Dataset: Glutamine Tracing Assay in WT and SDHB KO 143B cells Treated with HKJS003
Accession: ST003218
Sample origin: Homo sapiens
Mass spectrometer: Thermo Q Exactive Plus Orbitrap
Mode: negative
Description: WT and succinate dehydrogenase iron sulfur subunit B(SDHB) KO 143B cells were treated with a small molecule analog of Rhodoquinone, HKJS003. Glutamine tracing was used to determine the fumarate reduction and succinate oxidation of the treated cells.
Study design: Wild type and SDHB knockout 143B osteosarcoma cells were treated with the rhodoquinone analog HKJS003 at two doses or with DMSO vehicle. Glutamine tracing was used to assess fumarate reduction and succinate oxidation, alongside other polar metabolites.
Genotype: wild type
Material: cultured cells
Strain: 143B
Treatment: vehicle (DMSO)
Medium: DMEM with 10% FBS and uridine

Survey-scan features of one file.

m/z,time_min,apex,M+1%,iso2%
109.003,6.78,1.8e5,-,-
212.057,6.78,1.7e5,-,-
119.035,6.78,1.7e5,-,-
219.088,6.78,1.5e5,-,-
123.030,6.78,1.5e5,-,-
135.038,6.78,1.2e5,-,-
178.073,6.78,1.2e5,-,-
139.014,6.78,1.1e5,-,-
195.067,6.78,1.0e5,-,-
137.071,6.78,1.0e5,-,-
129.030,6.78,9.8e4,-,-
149.071,6.78,9.7e4,-,-
180.041,6.78,9.6e4,-,-
186.041,6.78,9.5e4,-,-
110.975,6.78,8.4e4,-,-
192.088,6.78,8.1e4,-,-
131.060,6.78,6.6e4,-,-
139.061,6.78,6.4e4,-,-
226.092,6.78,6.4e4,-,-
204.052,6.78,6.1e4,-,-
233.104,6.78,5.8e4,-,-
299.126,6.78,5.7e4,-,-
118.062,6.80,2.4e5,-,-
168.077,6.80,2.2e5,-,-
124.014,6.80,1.2e5,-,-
118.068,6.80,7.3e4,-,-
256.095,6.80,6.5e4,-,-
127.039,6.80,6.2e4,-,-
608.162,6.81,7.6e4,32,-
391.155,6.83,2.9e5,18,-
140.071,6.83,9.1e4,-,-
266.048,6.83,7.1e4,-,-
117.059,6.83,6.9e4,-,-
405.105,6.83,3.6e5,-,-
399.097,6.83,3.1e5,26,-
238.025,6.83,6.0e4,-,-
586.180,6.85,2.4e5,28,-
212.023,6.85,2.3e5,-,-
235.953,6.85,2.1e5,-,-
187.108,6.85,1.9e5,-,-
150.055,6.85,1.4e5,-,-
119.049,6.85,1.2e5,-,-
181.063,6.85,9.7e4,-,-
180.989,6.85,7.3e4,-,-
361.141,6.85,6.8e4,-,-
300.026,6.85,6.2e4,-,-
564.184,6.86,7.5e4,38,-
594.211,6.86,7.0e4,34,-
151.060,6.88,2.7e5,-,-
163.039,6.88,2.1e5,-,-
406.108,6.88,7.7e4,-,-
406.903,6.88,6.9e4,-,-
336.899,6.88,6.7e4,23,-
385.129,6.88,6.9e4,-,-
136.014,6.90,1.3e5,-,-
137.986,6.90,1.2e5,-,-
421.079,6.90,1.1e5,-,-
217.084,6.90,8.0e4,-,-
129.018,6.90,6.5e4,-,-
259.130,6.90,6.3e4,-,-
514.225,6.90,6.0e4,28,-
170.996,6.92,2.1e5,-,-
248.054,6.92,1.7e5,-,-
218.022,6.92,1.4e5,-,-
146.046,6.92,1.1e5,-,-
125.071,6.92,8.8e4,-,-
228.099,6.92,8.1e4,-,-
140.034,6.92,7.9e4,-,-
123.038,6.92,7.5e4,-,-
87.019,6.92,5.7e4,-,-
208.934,6.95,9.7e4,-,-
103.998,6.95,8.2e4,-,-
427.087,6.95,7.6e4,-,-
258.015,6.95,7.0e4,-,-
135.944,6.95,6.2e4,-,-
242.041,6.97,2.5e5,19,-
96.976,6.97,1.6e5,-,-
99.044,6.97,1.2e5,-,-
283.069,6.97,8.3e4,-,-
169.123,6.97,6.9e4,-,-
308.013,6.98,9.6e4,-,-
80.010,7.00,9.9e4,-,-
183.138,7.00,8.2e4,-,-
211.134,7.00,7.0e4,-,-
186.157,7.00,5.8e4,-,-
220.046,7.00,5.6e4,-,-
260.039,7.00,5.6e4,-,-
74.992,7.02,1.5e5,-,-
181.051,7.02,1.3e5,-,-
90.970,7.02,1.2e5,-,-
121.059,7.02,1.2e5,-,-
173.957,7.02,1.1e5,-,-
169.086,7.02,9.1e4,-,-
224.058,7.02,5.6e4,-,-
117.020,7.04,4.3e5,-,-
143.035,7.04,2.7e5,-,-
229.084,7.04,2.4e5,-,-
185.046,7.04,2.0e5,-,-
215.094,7.04,1.6e5,-,-
158.054,7.04,1.6e5,-,-
227.068,7.04,1.3e5,-,-
188.082,7.04,1.1e5,-,-
96.044,7.04,1.1e5,-,-
112.003,7.04,1.0e5,-,-
145.086,7.04,9.6e4,-,-
163.050,7.04,9.5e4,-,-
250.085,7.04,9.3e4,-,-
133.065,7.04,7.9e4,-,-
148.070,7.04,7.9e4,-,-
123.038,7.04,7.9e4,-,-
122.054,7.04,7.8e4,-,-
213.149,7.04,7.6e4,-,-
171.030,7.04,6.6e4,-,-
270.100,7.04,6.3e4,-,-
183.102,7.04,6.2e4,-,-
221.104,7.04,6.2e4,-,-
225.078,7.04,5.9e4,-,-
242.087,7.04,5.8e4,-,-
228.053,7.04,5.6e4,-,-
237.871,7.04,5.5e4,-,-
162.959,7.07,1.8e5,-,-
194.939,7.07,8.2e4,-,-
153.091,7.07,7.4e4,-,-
76.003,7.09,4.0e5,-,-
130.094,7.09,1.0e5,-,-
122.967,7.09,8.0e4,-,-
238.870,7.09,6.1e4,-,-
228.089,7.12,4.2e5,-,-
155.036,7.12,3.7e5,-,-
159.030,7.12,3.0e5,-,-
199.073,7.12,2.8e5,-,-
199.062,7.12,2.7e5,-,-
230.105,7.12,2.6e5,-,-
223.074,7.12,2.0e5,-,-
251.105,7.12,1.9e5,-,-
117.045,7.12,1.9e5,-,-
146.046,7.12,1.6e5,-,-
269.116,7.12,1.6e5,-,-
253.085,7.12,1.5e5,-,-
119.043,7.12,1.2e5,-,-
149.082,7.12,1.2e5,-,-
186.067,7.12,1.2e5,-,-
231.100,7.12,1.1e5,-,-
253.121,7.12,1.1e5,-,-
256.085,7.12,1.1e5,-,-
126.055,7.12,1.1e5,-,-
229.073,7.12,1.1e5,-,-
266.080,7.12,9.0e4,-,-
257.080,7.12,8.8e4,-,-
270.111,7.12,8.6e4,-,-
153.066,7.12,8.5e4,-,-
199.098,7.12,8.2e4,-,-
99.044,7.12,8.1e4,-,-
242.068,7.12,7.9e4,-,-
227.094,7.12,7.8e4,-,-
159.102,7.12,7.7e4,-,-
228.932,7.12,7.4e4,-,-
283.095,7.12,7.0e4,-,-
120.032,7.12,6.8e4,-,-
279.112,7.12,6.6e4,-,-
268.132,7.12,6.6e4,-,-
101.034,7.12,6.4e4,-,-
139.975,7.12,6.0e4,-,-
261.111,7.12,5.9e4,-,-
224.069,7.12,5.7e4,-,-
232.120,7.12,5.7e4,-,-
117.020,7.14,4.3e5,-,-
147.030,7.14,3.3e5,-,-
118.004,7.14,2.1e5,-,-
177.041,7.14,2.0e5,-,-
180.077,7.14,1.8e5,-,-
207.088,7.14,1.6e5,-,-
123.030,7.14,1.5e5,-,-
174.041,7.14,1.3e5,-,-
124.014,7.14,1.3e5,-,-
160.070,7.14,1.2e5,-,-
206.068,7.14,1.1e5,-,-
121.003,7.14,1.0e5,-,-
92.013,7.14,9.9e4,-,-
180.041,7.14,9.9e4,-,-
164.057,7.14,9.1e4,-,-
215.105,7.14,8.4e4,-,-
198.042,7.14,7.1e4,-,-
93.028,7.14,6.8e4,-,-
115.014,7.16,3.3e5,-,-
242.052,7.16,3.0e5,-,-
95.979,7.16,2.1e5,-,-
84.019,7.16,2.0e5,-,-
109.003,7.16,1.8e5,-,-
94.040,7.16,1.6e5,-,-
100.998,7.16,1.6e5,-,-
72.992,7.16,1.5e5,-,-
95.060,7.16,1.3e5,-,-
139.014,7.16,1.2e5,-,-
122.054,7.16,1.1e5,-,-
127.039,7.16,6.3e4,-,-
233.068,7.16,5.6e4,-,-
113.023,7.19,2.8e5,-,-
153.016,7.19,1.1e5,-,-
174.067,7.21,4.0e5,-,-
